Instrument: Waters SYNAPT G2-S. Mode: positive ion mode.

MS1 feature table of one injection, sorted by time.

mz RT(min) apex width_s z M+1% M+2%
208.9441 0.16 7.8e2 31 - - -
190.9330 0.24 3.1e3 31 - - -
195.9118 0.38 1.9e3 31 - - -
167.9171 0.38 1.2e3 31 - - -
218.9280 0.43 7.1e2 28 - - -
255.8785 0.43 5.7e2 28 - - -
207.9038 0.43 2.4e2 20 - - -
141.9582 0.57 1.6e3 15 - - -
130.0862 0.63 5.2e3 38 - - -
281.0949 0.71 4.5e3 29 - - -
140.0683 0.77 7.5e3 24 - - -
110.0711 0.77 6.8e3 17 - - -
156.0765 0.77 4.7e3 17 - - -
162.0763 0.77 4.4e3 22 - - -
126.0221 0.77 2.5e3 25 - - -
309.1639 0.77 2.0e3 26 - - -
306.1526 0.86 3.3e3 42 - - -
251.1130 0.86 2.6e3 29 - - -
144.0655 0.86 2.3e3 38 - - -
291.1554 0.86 2.0e3 30 - - -
665.1687 0.86 1.8e3 26 - - -
211.1054 0.86 1.8e3 30 - - -
273.1435 0.86 1.5e3 35 - - -
128.0703 0.86 1.1e3 30 - - -
225.1228 0.86 1.1e3 43 - - -
283.0183 0.92 2.9e3 26 - - -
298.9916 0.92 2.6e3 14 - - -
365.2742 1.00 6.8e3 26 - - -
252.0767 1.00 6.6e3 16 - - -
298.1863 1.00 4.8e3 17 - - -
239.1133 1.00 4.6e3 12 - - -
229.1541 1.00 2.8e3 24 - - -
129.1023 1.00 2.5e3 30 - - -
249.1340 1.00 1.8e3 17 - - -
122.0712 1.00 1.4e3 26 - - -
102.0549 1.00 1.4e3 38 - - -
357.1212 1.00 1.2e3 33 - - -
610.1690 1.00 1.2e3 21 - - -
467.1345 1.00 1.1e3 34 - - -
263.1304 1.00 8.9e2 38 - - -
459.1459 1.06 7.0e3 26 - - -
127.0327 1.06 6.3e3 17 - - -
457.1671 1.06 3.0e3 12 - - -
244.1175 1.06 2.8e3 21 - - -
346.0415 1.06 2.6e3 26 - - -
720.1383 1.06 1.8e3 12 - - -
116.0706 1.06 1.6e3 88 - - -
148.0606 1.06 1.5e3 16 - - -
479.1475 1.06 1.5e3 24 - - -
147.0764 1.06 1.1e3 84 - - -
286.5854 1.06 9.8e2 16 - - -
282.0659 1.06 9.6e2 21 - - -
103.9559 1.06 8.7e2 21 - - -
347.0239 1.12 6.7e3 21 - - -
402.1250 1.12 4.7e3 16 - - -
217.0679 1.12 3.1e3 21 - - -
384.9792 1.12 2.2e3 16 - - -
277.1022 1.12 1.9e3 29 - - -
216.0974 1.12 1.8e3 24 - - -
304.1604 1.12 1.7e3 38 - - -
498.9565 1.12 1.5e3 21 - - -
176.1277 1.12 1.4e3 30 - - -
157.0973 1.12 1.3e3 21 - - -
302.1194 1.12 1.1e3 33 - - -
292.0700 1.12 1.1e3 17 - - -
200.1215 1.12 1.1e3 16 - - -
363.0866 1.12 1.0e3 17 - - -
658.0529 1.12 8.4e2 21 - - -
364.0638 1.20 4.8e3 38 - - -
717.1111 1.20 4.5e3 17 - - -
211.0687 1.20 4.0e3 21 - - -
718.0997 1.20 3.0e3 21 - - -
158.0432 1.20 2.8e3 38 - - -
169.0353 1.20 2.7e3 33 - - -
696.1144 1.20 2.5e3 33 - - -
133.0322 1.20 2.2e3 21 - - -
733.1036 1.20 1.9e3 17 - - -
600.0435 1.20 1.9e3 33 - - -
491.1719 1.20 1.5e3 22 - - -
620.0951 1.20 1.4e3 21 - - -
375.0523 1.20 1.4e3 17 - - -
135.0300 1.20 1.4e3 45 - - -
402.9931 1.20 1.3e3 17 - - -
712.1096 1.20 1.3e3 17 - - -
341.9669 1.20 1.2e3 17 - - -
602.0874 1.20 1.2e3 29 - - -
113.9636 1.20 1.1e3 29 - - -
338.1835 1.20 1.1e3 29 - - -
697.1027 1.20 1.0e3 17 - - -
150.0555 1.20 1.0e3 75 - - -
403.9880 1.20 8.9e2 17 - - -
749.0351 1.20 8.7e2 17 - - -
119.0103 1.20 8.0e2 17 - - -
360.1847 1.26 4.1e3 12 - - -
234.9972 1.26 3.7e3 29 - - -
401.9882 1.26 2.9e3 25 - - -
642.0786 1.26 2.3e3 29 - - -
562.0909 1.26 2.3e3 25 - - -
711.1240 1.26 2.1e3 21 - - -
357.2115 1.26 1.9e3 25 - - -
408.0281 1.26 1.7e3 25 - - -
180.0990 1.26 1.7e3 17 - - -
237.1338 1.26 1.5e3 29 - - -
146.0609 1.26 1.3e3 17 - - -
334.1431 1.26 1.2e3 21 - - -
573.1138 1.26 1.0e3 17 - - -
120.9662 1.26 9.1e2 21 - - -
604.0441 1.26 7.8e2 17 - - -
208.9749 1.26 7.1e2 17 - - -
560.0761 1.35 6.7e3 33 1 23 -
123.0439 1.35 6.5e3 21 - - -
584.0739 1.35 5.1e3 29 1 19 -
371.1119 1.35 5.1e3 17 - - -
582.0581 1.35 4.7e3 33 - - -
557.1418 1.35 3.8e3 29 - - -
393.0178 1.35 2.8e3 41 - - -
276.0894 1.35 1.9e3 20 - - -
241.0793 1.35 1.6e3 22 - - -
393.0940 1.35 1.6e3 24 - - -
121.0650 1.35 1.3e3 20 - - -
606.0550 1.35 1.1e3 22 - - -
153.0593 1.35 9.7e2 24 - - -
147.0440 1.41 6.1e3 24 1 13 -
165.0545 1.41 5.7e3 24 1 13 -
179.0673 1.41 4.3e3 20 - - -
182.0807 1.41 2.9e3 29 - - -
155.0813 1.41 2.7e3 17 - - -
334.0941 1.41 2.6e3 16 - - -
118.0653 1.41 2.5e3 24 - - -
294.1005 1.41 2.2e3 25 - - -
149.0595 1.41 2.0e3 20 - - -
131.0493 1.41 1.9e3 29 - - -
480.9465 1.41 1.3e3 24 - - -
832.3034 1.41 1.3e3 21 - - -
670.2503 1.41 1.2e3 21 - - -
107.0493 1.41 1.1e3 20 - - -
292.0729 1.41 1.1e3 25 - - -
848.2971 1.41 1.0e3 33 - - -
604.0294 1.41 8.6e2 17 - - -
622.0314 1.41 8.1e2 20 - - -
620.0129 1.41 7.8e2 25 - - -
677.1885 1.41 5.3e2 29 - - -
210.0499 1.49 7.0e3 25 - - -
428.0349 1.49 6.9e3 55 1 16 -
333.1392 1.49 6.9e3 29 - - -
406.1435 1.49 3.2e3 29 - - -
175.0068 1.49 2.5e3 29 - - -
524.0554 1.49 2.2e3 41 - - -
204.0618 1.49 1.9e3 16 - - -
589.0410 1.49 1.7e3 38 - - -
226.0231 1.49 1.6e3 16 - - -
204.0327 1.49 1.3e3 21 - - -
596.1664 1.49 1.3e3 20 - - -
119.0726 1.49 1.2e3 20 - - -
686.2460 1.49 9.9e2 20 - - -
388.0764 1.49 9.9e2 20 - - -
353.1111 1.49 9.0e2 24 - - -
191.0022 1.49 7.2e2 16 - - -
314.9625 1.49 5.8e2 24 - - -
215.1025 1.55 4.7e3 21 - - -
328.0875 1.55 4.7e3 24 1 19 -
379.1193 1.55 3.9e3 29 1 17 -
226.0447 1.55 3.0e3 20 - - -
212.0526 1.55 3.0e3 21 - - -
442.9624 1.55 3.0e3 46 - - -
450.0168 1.55 2.5e3 34 - - -
292.1172 1.55 2.5e3 55 - - -
744.0780 1.55 2.2e3 33 - - -
188.0680 1.55 2.0e3 25 - - -
660.9989 1.55 1.5e3 25 - - -
605.0072 1.55 1.5e3 24 - - -
259.0375 1.55 1.4e3 29 - - -
369.2123 1.55 1.4e3 29 - - -
481.9538 1.55 1.2e3 42 - - -
264.1223 1.55 1.1e3 41 - - -
558.1406 1.55 1.0e3 24 - - -
586.0261 1.55 9.6e2 25 - - -
536.0983 1.55 8.7e2 21 - - -
227.1015 1.55 7.2e2 16 - - -
611.0229 1.61 7.3e3 25 1 22 -
556.1348 1.61 6.5e3 24 - - -
295.0586 1.61 4.4e3 29 - - -
176.0657 1.61 3.6e3 16 - - -
578.1164 1.61 3.3e3 21 1 25 -
350.1197 1.61 3.0e3 41 1 36 -
113.0346 1.61 2.9e3 29 - - -
542.0651 1.61 2.8e3 50 - - -
668.0173 1.61 2.8e3 38 - - -
626.9964 1.61 2.7e3 38 - - -
564.0481 1.61 2.6e3 29 1 31 -
462.0544 1.61 2.5e3 21 - - -
674.0315 1.61 2.4e3 25 - - -
633.0054 1.61 2.2e3 33 - - -
333.0852 1.61 2.2e3 16 - - -
205.0631 1.61 1.8e3 26 - - -
636.2676 1.61 1.7e3 29 - - -
680.2016 1.61 1.7e3 41 - - -
395.0931 1.61 1.3e3 29 - - -
662.0034 1.61 1.3e3 21 - - -
468.0629 1.61 1.3e3 16 - - -
405.0069 1.61 1.3e3 46 - - -
541.1710 1.61 1.1e3 29 - - -
204.0864 1.61 1.1e3 75 - - -
234.0344 1.61 1.0e3 17 - - -
648.9819 1.61 9.9e2 29 - - -
682.9821 1.61 9.7e2 21 - - -
283.1256 1.61 9.5e2 38 - - -
366.0907 1.61 9.4e2 25 - - -
798.3210 1.61 8.0e2 16 - - -
405.2060 1.61 6.2e2 34 - - -
366.1104 1.69 5.5e3 21 - - -
630.0677 1.69 5.1e3 43 1 28 -
106.0288 1.69 4.1e3 21 - - -
342.0717 1.69 3.8e3 24 - - -
289.0408 1.69 3.3e3 21 - - -
668.0258 1.69 3.1e3 25 - - -
646.0337 1.69 2.7e3 21 - - -
298.0517 1.69 1.9e3 58 - - -
242.0627 1.69 1.8e3 17 - - -
277.0487 1.69 1.5e3 29 - - -
448.9713 1.69 1.3e3 34 - - -
308.1126 1.69 1.2e3 26 - - -
238.9744 1.69 1.1e3 21 - - -
761.2273 1.69 1.0e3 58 - - -
201.0299 1.69 8.1e2 25 - - -
150.9814 1.69 4.7e2 21 - - -
695.0708 1.75 5.6e3 38 1 30 -
326.1225 1.75 5.0e3 29 - - -
358.0460 1.75 3.5e3 22 - - -
690.0564 1.75 2.5e3 29 - - -
711.0400 1.75 2.5e3 33 - - -
329.0275 1.75 2.3e3 29 - - -
189.0752 1.75 2.3e3 43 - - -
191.0481 1.75 2.1e3 46 - - -
675.0669 1.75 2.1e3 24 - - -
204.1336 1.75 1.9e3 33 - - -
717.0518 1.75 1.5e3 46 - - -
282.1407 1.75 1.4e3 29 - - -
614.4990 1.75 1.3e3 24 - - -
353.1330 1.75 1.1e3 26 - - -
699.0498 1.75 1.0e3 21 - - -
138.0542 1.75 1.0e3 46 - - -
640.1898 1.75 7.0e2 29 - - -
658.1224 1.83 6.5e3 33 - - -
262.0885 1.83 3.8e3 24 - - -
215.1388 1.83 3.0e3 22 - - -
691.0560 1.83 2.8e3 38 1 52 -
278.0642 1.83 1.8e3 24 - - -
544.2784 1.83 1.6e3 14 - - -
704.0226 1.83 1.6e3 29 - - -
253.1178 1.83 1.5e3 17 - - -
712.0289 1.83 9.5e2 29 - - -
618.1111 1.83 8.7e2 24 - - -
323.0370 1.83 7.4e2 21 - - -
310.1760 1.83 6.7e2 33 - - -
688.0499 1.89 7.3e3 33 - - -
227.1388 1.89 5.8e3 17 - - -
550.1241 1.89 3.4e3 50 1 23 -
613.1941 1.89 3.1e3 21 - - -
675.0866 1.89 2.2e3 33 - - -
658.5861 1.89 1.6e3 26 2 116 -
614.2108 1.89 1.4e3 21 - - -
522.0655 1.89 1.4e3 24 - - -
426.2439 1.89 1.4e3 21 - - -
677.0655 1.89 1.3e3 29 - - -
614.3181 1.89 1.2e3 21 - - -
611.1384 1.89 1.2e3 21 - - -
362.0067 1.89 8.7e2 38 - - -
680.5672 1.89 8.5e2 26 2 87 -
619.1619 1.89 7.9e2 21 - - -
255.1449 1.89 7.4e2 55 - - -
322.0524 1.89 7.3e2 26 - - -
618.1429 1.89 6.5e2 21 - - -
689.0558 1.97 7.0e3 38 - - -
238.0505 1.97 6.0e3 29 2 25 -
276.5658 1.97 6.0e3 29 - - -
308.5824 1.97 5.8e3 26 - - -
466.1039 1.97 5.5e3 26 - - -
209.0045 1.97 5.4e3 26 - - -
421.0830 1.97 5.4e3 33 1 20 -
224.0530 1.97 5.3e3 26 2 17 -
288.0644 1.97 3.9e3 29 - - -
199.0711 1.97 3.7e3 29 - - -
344.0876 1.97 3.4e3 17 - - -
140.0163 1.97 2.8e3 26 - - -
162.0217 1.97 2.8e3 29 - - -
327.0561 1.97 2.7e3 21 - - -
213.1230 1.97 2.7e3 33 - - -
348.1686 1.97 2.6e3 41 - - -
243.5596 1.97 2.3e3 26 - - -
664.0728 1.97 2.2e3 29 1 61 -
319.0627 1.97 2.0e3 29 - - -
605.0512 1.97 1.9e3 38 - - -
370.1208 1.97 1.8e3 24 - - -
185.0380 1.97 1.8e3 26 - - -
256.0921 1.97 1.7e3 26 - - -
260.5614 1.97 1.6e3 16 - - -
297.5443 1.97 1.5e3 29 - - -
193.0635 1.97 1.5e3 17 - - -
705.0268 1.97 1.4e3 33 - - -
672.5824 1.97 1.4e3 26 - - -
500.2470 1.97 1.4e3 26 - - -
278.5714 1.97 1.2e3 33 - - -
414.2696 1.97 1.2e3 26 - - -
219.5582 1.97 1.2e3 26 - - -
215.0485 1.97 1.0e3 16 - - -
339.0535 1.97 1.0e3 21 - - -
186.5376 1.97 9.8e2 21 - - -
362.0444 1.97 9.4e2 29 - - -
247.0566 1.97 8.7e2 41 - - -
679.0636 1.97 8.3e2 21 - - -
290.0799 1.97 8.1e2 16 - - -
318.0724 2.03 7.0e3 26 2 29 -
261.0535 2.03 6.2e3 29 2 25 -
211.0202 2.03 5.9e3 29 - - -
258.1096 2.03 5.8e3 33 - - -
350.1794 2.03 5.4e3 21 - - -
467.0889 2.03 4.8e3 26 1 20 -
245.0587 2.03 4.4e3 29 - - -
334.0416 2.03 4.3e3 29 2 24 -
306.0749 2.03 3.9e3 33 - - -
233.0588 2.03 3.9e3 26 - - -
265.0303 2.03 3.9e3 33 - - -
267.5548 2.03 3.5e3 26 - - -
298.0765 2.03 3.5e3 26 - - -
659.1180 2.03 3.3e3 24 - - -
237.1340 2.03 2.9e3 17 - - -
142.0499 2.03 2.7e3 29 - - -
270.5641 2.03 2.5e3 24 - - -
335.0421 2.03 2.5e3 24 - - -
613.1162 2.03 2.5e3 24 - - -
215.5401 2.03 2.2e3 26 - - -
340.0611 2.03 2.2e3 26 - - -
322.1064 2.03 2.1e3 17 - - -
142.0323 2.03 2.1e3 29 - - -
378.0083 2.03 2.0e3 26 - - -
655.1044 2.03 2.0e3 29 - - -
170.0267 2.03 1.9e3 26 - - -
145.0608 2.03 1.9e3 26 - - -
274.1018 2.03 1.8e3 26 - - -
211.0706 2.03 1.8e3 33 - - -
345.0290 2.03 1.6e3 33 - - -
475.0928 2.03 1.6e3 26 - - -
102.0551 2.03 1.6e3 26 - - -
131.0448 2.03 1.5e3 29 - - -
181.0602 2.03 1.4e3 29 - - -
696.0528 2.03 1.4e3 33 - - -
330.0719 2.03 1.4e3 29 - - -
197.1278 2.03 1.4e3 50 - - -
336.0402 2.03 1.4e3 24 - - -
353.0135 2.03 1.4e3 46 - - -
338.0462 2.03 1.3e3 26 - - -
676.0791 2.03 1.2e3 33 - - -
266.5608 2.03 1.2e3 21 - - -
710.0301 2.03 1.1e3 33 - - -
520.1139 2.03 1.1e3 16 - - -
614.4449 2.03 9.6e2 16 - - -
488.1098 2.03 9.6e2 21 - - -
346.0377 2.03 9.6e2 26 - - -
662.0831 2.03 8.3e2 21 - - -
238.0938 2.03 8.1e2 21 - - -
303.5444 2.03 8.0e2 16 - - -
328.0522 2.03 7.4e2 21 - - -
289.5619 2.03 7.3e2 26 - - -
292.2015 2.09 4.9e3 16 - - -
261.5350 2.09 3.9e3 33 2 32 -
402.1240 2.09 3.7e3 16 - - -
278.1316 2.09 3.3e3 16 - - -
366.1271 2.09 3.0e3 12 - - -
332.1070 2.09 2.3e3 16 - - -
361.0007 2.09 1.9e3 34 - - -
693.0526 2.09 1.5e3 33 - - -
444.0290 2.09 1.3e3 104 - - -
241.1542 2.09 1.2e3 58 - - -
317.5430 2.09 1.1e3 34 - - -
302.5257 2.09 8.2e2 41 - - -
701.0821 2.18 2.6e3 43 - - -
477.0702 2.18 1.9e3 22 - - -
173.1283 2.18 1.7e3 41 - - -
294.1530 2.18 1.7e3 29 - - -
596.0722 2.18 9.4e2 36 - - -
662.0057 2.18 5.4e2 37 - - -
175.1190 2.18 5.0e2 17 - - -
230.1383 2.23 6.9e3 33 1 13 -
296.0648 2.23 4.0e3 29 - - -
388.1075 2.23 2.5e3 24 2 36 -
221.0183 2.23 2.3e3 37 - - -
574.0925 2.23 2.2e3 41 - - -
132.1021 2.23 1.9e3 33 - - -
159.1123 2.23 1.9e3 25 - - -
842.2535 2.23 1.8e3 38 2 64 -
122.0238 2.23 1.6e3 17 - - -
529.1607 2.23 1.3e3 21 - - -
144.1020 2.23 1.3e3 36 - - -
389.0690 2.23 1.1e3 24 - - -
202.0679 2.23 1.0e3 41 - - -
212.1272 2.23 8.6e2 17 - - -
413.2638 2.23 7.5e2 70 - - -
839.2436 2.23 7.4e2 24 - - -
612.0303 2.23 5.5e2 29 - - -
